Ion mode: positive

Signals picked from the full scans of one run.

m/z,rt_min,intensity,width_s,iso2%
467.226,9.09,7.5e1,4,-
105.071,9.09,4.8e1,9,-
236.941,9.09,1.6e1,6,-
791.355,9.09,9.6e0,5,-
112.965,9.10,1.2e1,5,-
139.028,9.11,1.5e1,4,-
486.098,9.12,6.3e1,4,-
141.962,9.12,6.0e1,6,-
113.965,9.12,3.7e1,4,-
433.228,9.12,3.0e1,4,-
102.032,9.13,1.2e1,3,-
158.007,9.15,3.0e1,5,-
474.232,9.15,2.2e1,5,-
139.987,9.15,2.0e1,4,-
101.074,9.15,1.7e1,8,-
389.179,9.16,3.1e1,5,-
113.022,9.16,2.1e1,2,-
102.090,9.16,8.0e0,5,-
121.065,9.17,4.6e1,3,-
112.962,9.17,1.0e1,5,-
100.509,9.17,2.5e1,5,-
426.151,9.17,1.1e1,4,-
112.521,9.20,2.1e1,5,-
182.986,9.22,3.7e1,8,-
156.973,9.22,2.7e1,10,-
201.017,9.22,1.5e1,5,-
161.011,9.22,3.7e0,4,-
137.990,9.23,5.1e0,4,-
171.998,9.23,2.9e1,10,-
188.972,9.23,5.1e0,4,-
128.953,9.24,4.6e1,6,-
113.965,9.24,4.3e1,5,-
166.006,9.24,6.1e0,7,-
242.914,9.24,5.1e0,5,-
115.003,9.24,3.0e0,4,-
101.075,9.25,9.1e0,3,-
139.002,9.25,6.1e0,4,-
166.994,9.25,4.1e0,4,-
241.888,9.26,3.3e1,6,-
185.990,9.26,9.5e0,4,-
159.973,9.27,2.3e1,4,-
112.517,9.27,1.4e1,10,-
100.509,9.28,2.6e1,4,-
117.960,9.28,8.1e0,2,-
111.521,9.28,2.9e1,5,-
169.976,9.29,1.6e1,4,-
110.019,9.30,6.0e1,19,-
149.955,9.30,1.6e1,5,-
201.974,9.32,3.0e0,3,-
101.054,9.33,1.2e1,5,-
142.976,9.33,6.1e0,4,-
151.979,9.33,6.1e0,3,-
101.072,9.34,9.0e0,4,-
119.055,9.34,8.1e0,5,-
114.014,9.34,7.1e0,5,-
102.096,9.34,5.8e0,5,-
143.971,9.34,2.5e1,4,-
145.929,9.34,1.6e1,3,-
165.977,9.34,9.2e0,5,-
110.519,9.34,9.1e0,8,-
113.019,9.35,2.3e1,8,-
126.960,9.36,4.1e0,5,-
187.969,9.38,1.0e1,4,-
141.967,9.40,7.0e1,5,-
113.963,9.40,4.7e1,5,-
158.004,9.40,2.7e1,3,-
144.989,9.40,8.1e0,5,-
139.988,9.42,2.2e1,6,-
112.522,9.42,1.6e1,4,-
129.034,9.42,6.3e0,3,-
201.008,9.43,2.2e1,4,-
110.021,9.44,5.9e1,4,-
149.954,9.44,1.6e1,3,-
100.010,9.44,1.2e1,6,-
129.999,9.44,8.1e0,6,-
110.018,9.45,6.6e1,19,-
153.983,9.45,1.9e1,3,-
139.025,9.45,1.5e1,5,-
102.509,9.45,7.1e0,7,-
113.967,9.45,4.4e1,8,-
158.001,9.45,2.5e1,4,-
142.988,9.46,1.4e1,6,-
113.029,9.46,7.1e0,3,-
242.881,9.48,1.2e1,3,-
165.986,9.49,1.5e1,3,-
101.063,9.49,1.1e1,5,-
113.017,9.52,1.7e1,3,-
100.505,9.53,3.4e1,4,-
111.980,9.54,1.6e1,6,-
158.005,9.55,2.6e1,4,-
101.083,9.55,7.1e0,6,-
172.978,9.56,2.3e1,4,-
196.004,9.56,5.1e0,4,-
159.962,9.56,2.0e1,4,-
169.973,9.56,1.6e1,10,-
188.973,9.59,6.1e0,4,-
119.048,9.59,4.1e0,3,-
140.996,9.61,1.8e1,3,-
141.011,9.62,1.6e1,4,-
165.990,9.62,1.2e1,5,-
172.976,9.63,2.5e1,3,-
113.021,9.64,1.7e1,7,-
110.523,9.64,9.7e0,3,-
239.912,9.64,6.1e0,6,-
153.972,9.66,1.0e1,4,-
145.947,9.67,1.5e1,10,-
112.523,9.67,1.1e1,6,-
174.952,9.68,5.1e0,6,-
182.983,9.69,3.7e1,4,-
117.930,9.69,4.1e0,5,-
147.965,9.70,9.1e0,3,-
142.994,9.70,8.3e0,4,-
101.043,9.70,6.4e0,4,-
101.507,9.70,5.1e0,6,-
171.991,9.71,2.6e1,5,-
110.510,9.71,5.1e0,4,-
176.958,9.72,8.1e0,4,-
139.992,9.72,2.5e1,7,-
114.018,9.73,7.1e0,3,-
124.960,9.73,5.1e0,4,-
128.952,9.75,3.6e1,4,-
100.512,9.75,2.9e1,13,-
350.243,9.75,6.4e0,5,-
139.986,9.76,2.3e1,4,-
185.986,9.76,6.5e0,3,-
114.974,9.78,1.0e1,5,-
101.512,9.78,6.1e0,8,-
129.949,9.78,3.0e0,5,-
110.513,9.79,9.1e0,4,-
147.064,9.79,5.1e0,7,-
101.501,9.80,3.0e0,4,-
112.521,9.83,2.5e1,3,-
113.013,9.83,1.8e1,13,-
284.908,9.83,1.1e1,3,-
169.990,9.83,1.8e1,5,-
139.982,9.83,1.8e1,7,-
126.967,9.83,5.1e0,10,-
110.020,9.86,6.5e1,8,-
141.960,9.87,6.1e1,8,-
110.519,9.87,1.4e1,2,-
112.525,9.88,2.4e1,4,-
114.967,9.88,8.4e0,3,-
284.912,9.89,1.5e1,6,-
208.950,9.89,7.1e0,6,-
112.982,9.89,6.3e0,7,-
128.956,9.90,3.8e1,4,-
145.969,9.90,7.1e0,3,-
258.874,9.91,1.5e1,6,-
111.520,9.92,2.9e1,4,-
199.981,9.93,1.4e1,5,-
137.988,9.93,6.1e0,4,-
129.064,9.94,5.9e0,4,-
160.963,9.94,4.6e0,4,-
143.957,9.97,2.5e1,3,-
110.529,9.97,9.4e0,7,-
102.514,9.97,4.1e0,4,-
140.996,9.98,1.5e1,5,-
109.017,9.98,4.1e0,5,-
110.021,9.99,5.8e1,16,-
159.971,9.99,2.1e1,5,-
173.007,9.99,1.0e1,3,-
158.004,10.02,3.4e1,6,-
306.928,10.03,1.0e1,4,-
184.984,10.04,5.4e1,4,-
115.965,10.05,1.4e1,10,-
111.523,10.05,3.5e1,7,-
185.991,10.05,6.4e0,6,-
100.506,10.07,3.0e1,6,-
111.531,10.07,2.0e1,6,-
113.517,10.07,6.1e0,4,-
141.960,10.08,7.1e1,6,-
171.982,10.08,1.1e1,5,-
131.961,10.08,7.1e0,4,-
142.949,10.09,7.1e0,4,-
111.843,10.09,4.1e0,4,-
113.013,10.10,2.3e1,3,-
182.979,10.10,3.7e1,4,-
114.017,10.10,8.1e0,7,-
113.967,10.11,4.7e1,17,-
110.518,10.11,1.1e1,7,-
139.987,10.12,2.9e1,3,-
130.020,10.12,1.1e1,4,-
140.957,10.12,7.1e0,3,-
111.517,10.13,3.4e1,4,-
100.013,10.13,1.1e1,5,-
156.969,10.14,3.1e1,6,-
117.954,10.14,1.0e1,5,-
130.969,10.15,7.4e1,12,-
128.952,10.15,3.8e1,5,-
286.905,10.15,6.1e0,7,-
100.509,10.16,3.8e1,18,-
158.007,10.16,2.6e1,4,-
129.036,10.16,7.3e0,4,-
111.523,10.17,3.2e1,3,-
101.069,10.17,1.7e1,7,-
147.965,10.17,1.2e1,7,-
130.004,10.17,1.0e1,2,-
153.981,10.19,1.9e1,6,-
110.522,10.19,8.4e0,5,-
282.911,10.20,1.2e1,6,-
